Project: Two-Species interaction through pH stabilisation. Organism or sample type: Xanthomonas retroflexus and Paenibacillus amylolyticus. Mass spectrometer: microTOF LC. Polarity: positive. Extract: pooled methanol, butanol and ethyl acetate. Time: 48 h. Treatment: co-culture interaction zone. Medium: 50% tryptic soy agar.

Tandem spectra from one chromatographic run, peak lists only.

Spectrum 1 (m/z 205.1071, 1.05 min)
91.0588,13
115.0597,49
116.0631,7
117.0648,24
118.0706,100
119.0729,12
130.0693,25
131.0761,5
132.0852,22
142.0707,26
143.0772,63
144.0845,27
146.0650,48
147.0670,6
155.0640,4
159.0967,13
170.0659,14
188.0757,5

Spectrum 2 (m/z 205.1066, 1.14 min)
91.0584,8
115.0599,49
116.0629,7
117.0658,30
118.0707,100
119.0730,8
130.0703,22
131.0732,5
132.0859,22
142.0703,27
143.0775,75
144.0837,25
146.0652,46
147.0685,6
159.0970,11
170.0653,15
188.0755,5

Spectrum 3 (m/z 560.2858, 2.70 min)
120.0864,8
129.1072,6
141.1079,12
143.0882,7
169.1049,13
171.0815,13
185.1691,10
189.0916,12
201.1246,10
213.1630,11
217.1299,12
219.1351,8
226.1246,6
227.1131,6
229.1239,7
244.1357,9
245.1186,100
246.1227,10
298.1588,7
316.1666,14
392.1873,7

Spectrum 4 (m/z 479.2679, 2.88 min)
115.0931,14
171.0826,6
181.1027,56
183.1519,16
189.0921,6
195.1158,6
198.1274,19
199.1167,12
209.0961,60
210.1001,8
211.1455,8
217.1230,90
218.1283,9
226.1236,100
227.1248,6
278.1531,11
296.1688,18
305.1694,8
306.1504,11
314.1743,79
315.1780,9
323.1757,36
324.1753,7
406.2157,12
408.2589,8
420.2279,8
434.2036,21
436.2565,10

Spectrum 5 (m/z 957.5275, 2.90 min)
115.0916,5
209.0978,5
217.1226,14
226.1235,17
314.1753,100
315.1772,13
323.1772,7
406.2107,10
408.2625,5
434.2046,25
435.2089,5
436.2548,8
531.2561,11
616.3448,4

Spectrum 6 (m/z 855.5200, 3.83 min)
197.1338,9
199.1115,7
263.1433,23
296.1980,8
298.1806,24
360.1934,100
361.1971,20
369.2532,8
395.2658,5
397.2458,38
398.2487,6
468.3181,6
478.3063,5
496.3118,25
497.3159,5

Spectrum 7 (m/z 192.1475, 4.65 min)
91.0587,100
92.0604,8
109.0704,5
118.0712,12
119.0553,99
120.0593,12

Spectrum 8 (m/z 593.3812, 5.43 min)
110.0770,97
166.1012,42
176.0862,15
184.2106,45
193.1125,22
194.1016,22
211.1240,23
221.1085,47
238.1349,18
239.1179,64
249.1015,32
256.1456,16
267.1122,100
268.1148,15
285.2582,41
309.1224,20
309.2599,17
327.2669,50
328.2700,13
338.2365,23
372.2844,18
464.3237,14
492.3168,17
520.3123,14
547.3585,24
565.3709,39
575.3556,47
576.3568,19

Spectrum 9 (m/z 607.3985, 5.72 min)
110.0770,100
156.0814,14
166.1018,47
176.0857,13
193.1122,16
194.1017,24
198.2250,47
211.1226,27
221.1085,48
238.1341,21
239.1180,70
249.1022,29
256.1454,24
267.1129,89
268.1148,15
291.1119,13
299.2723,37
309.1230,19
323.2736,19
341.2823,46
352.2527,17
386.3037,25
506.3336,21
561.3764,21
579.3869,37
580.3892,15
589.3704,60
590.3734,20

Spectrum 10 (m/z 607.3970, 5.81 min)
110.0769,100
156.0806,16
166.1007,35
193.1118,20
194.0993,40
198.2248,56
211.1235,26
221.1076,56
238.1354,21
239.1175,78
249.1013,36
256.1430,25
267.1118,95
291.1158,15
299.2716,54
309.1219,29
323.2736,20
341.2825,45
352.2521,24
386.3032,24
478.3434,20
488.3240,16
506.3325,23
534.3286,18
561.3759,24
579.3859,42
589.3751,47
590.3752,22

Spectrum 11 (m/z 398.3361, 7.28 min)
138.1306,12
166.1294,6
184.1364,25
185.1406,4
212.1357,11
352.3232,100
353.3261,33

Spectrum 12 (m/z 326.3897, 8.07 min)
184.2104,12
186.2265,100
187.2293,22

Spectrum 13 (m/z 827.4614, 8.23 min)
365.1951,11
425.2145,100
426.2191,20
427.2221,5

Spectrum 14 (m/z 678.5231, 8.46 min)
239.2398,7
268.2682,8
313.2734,5
535.4698,12
536.4727,9
537.4861,100
538.4924,40
539.4999,10

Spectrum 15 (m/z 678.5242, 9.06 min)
95.0901,5
123.1207,5
239.2412,10
268.2664,10
282.2850,5
299.2582,10
313.2808,5
535.4728,19
536.4709,9
537.4877,100
538.4873,34
539.4927,8

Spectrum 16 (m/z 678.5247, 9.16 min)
239.2408,7
268.2678,6
282.2810,7
299.2585,6
313.2750,7
535.4698,17
537.4866,100
538.4916,31
539.4909,8

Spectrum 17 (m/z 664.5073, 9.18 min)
225.2224,6
268.2667,11
299.2664,6
521.4495,13
523.4717,100
524.4728,35
525.4771,5

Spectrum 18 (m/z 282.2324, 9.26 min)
106.0692,6
134.1010,100
135.1040,13
210.1315,21
211.1393,22
212.1419,5

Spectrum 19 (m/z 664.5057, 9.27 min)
268.2641,16
299.2582,15
521.4553,8
522.4561,5
523.4708,100
524.4741,26
525.4784,6

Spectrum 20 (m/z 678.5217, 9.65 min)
95.0882,6
239.2401,12
268.2701,6
282.2807,4
299.2644,9
313.2777,5
535.4683,17
536.4740,5
537.4862,100
538.4913,32
539.4938,6

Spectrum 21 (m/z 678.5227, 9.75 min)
239.2400,5
268.2681,8
282.2812,6
299.2631,9
313.2769,7
535.4728,15
536.4761,8
537.4869,100
538.4900,35
539.4919,7

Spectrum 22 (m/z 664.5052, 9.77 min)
268.2690,11
269.2690,4
299.2598,10
521.4568,11
522.4615,5
523.4738,100
524.4751,41
525.4785,9

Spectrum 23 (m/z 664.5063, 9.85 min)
109.1053,4
123.1250,6
268.2678,10
299.2596,16
521.4553,13
522.4588,5
523.4728,100
524.4734,35
525.4868,5

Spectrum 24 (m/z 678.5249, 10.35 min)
239.2433,8
268.2686,8
299.2594,8
313.2730,7
535.4702,11
536.4744,4
537.4862,100
538.4918,31
539.4916,7

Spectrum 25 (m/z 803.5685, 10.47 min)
301.1445,12
413.2672,100
414.2710,21

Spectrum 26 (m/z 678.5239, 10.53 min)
239.2401,9
268.2653,10
282.2815,5
299.2603,10
313.2742,6
535.4700,14
536.4743,7
537.4865,100
538.4902,40
539.4959,5

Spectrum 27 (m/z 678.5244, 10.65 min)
109.1059,5
239.2412,7
268.2680,8
282.2824,4
299.2602,7
535.4702,17
536.4786,5
537.4870,100
538.4913,35
539.4928,8

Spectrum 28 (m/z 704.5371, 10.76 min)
223.0712,22
224.0719,5
225.0500,7
237.2263,6
265.2513,7
267.0033,5
281.0544,5
285.0133,13
299.0694,25
300.0675,11
308.3001,5
327.2896,5
341.0207,8
355.0711,33
356.0746,8
357.0696,9
359.0327,16
360.0296,7
371.1059,4
523.4744,18
524.4755,7
563.5028,100
564.5064,56
565.5048,9

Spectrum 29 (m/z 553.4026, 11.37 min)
263.2027,6
313.1836,100
314.1856,15
315.1820,5

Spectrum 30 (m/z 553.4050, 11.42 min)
263.1996,6
313.1821,100
314.1863,14
315.1804,5

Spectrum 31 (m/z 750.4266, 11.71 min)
693.3461,7
709.3768,100
710.3820,33
711.3779,45
712.3828,10

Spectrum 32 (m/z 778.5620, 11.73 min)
126.0590,16
138.0593,35
168.0688,13
186.0779,11
204.0884,12
226.0723,22
284.1125,12
524.3152,100
525.3190,33
536.3182,47
537.3172,17

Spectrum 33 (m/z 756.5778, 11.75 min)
126.0601,26
138.0602,48
144.0680,11
149.0506,12
167.0594,16
168.0688,34
186.0809,39
204.0904,64
207.0362,10
221.0867,10
223.0666,16
225.0467,26
239.0975,28
267.0006,8
281.0543,31
285.0139,12
299.0638,100
300.0643,21
341.0180,18
344.9799,13
355.0710,57
356.0693,11
359.0279,42
360.0315,15
415.0361,18
416.0370,9
429.0875,14
712.3815,26

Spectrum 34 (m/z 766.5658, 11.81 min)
126.0603,13
138.0592,22
144.0683,7
168.0730,12
223.0691,6
225.0490,6
226.0667,18
284.1152,10
301.0593,9
356.0656,8
357.0655,9
524.3167,100
525.3204,29

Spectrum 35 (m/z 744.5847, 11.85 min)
126.0596,29
138.0589,100
139.0610,7
144.0689,24
168.0687,37
186.0777,34
187.0845,5
204.0894,72
205.0914,5

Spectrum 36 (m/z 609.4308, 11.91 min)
369.2057,100
441.2260,72

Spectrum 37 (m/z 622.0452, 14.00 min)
245.9468,1
247.9424,1
269.9470,1
287.9589,1
288.9402,1
289.9533,2
290.9398,1
291.9488,1
309.9674,1
311.9555,1
329.9712,1
331.9650,3
349.9742,1
351.9702,2
391.9869,1
393.9839,4
395.9807,1
411.9893,1
413.9886,3
415.9843,2
455.9995,2
457.9955,1
476.0063,3
478.0016,6
540.0178,16
541.0184,2
558.0302,5
622.0453,100
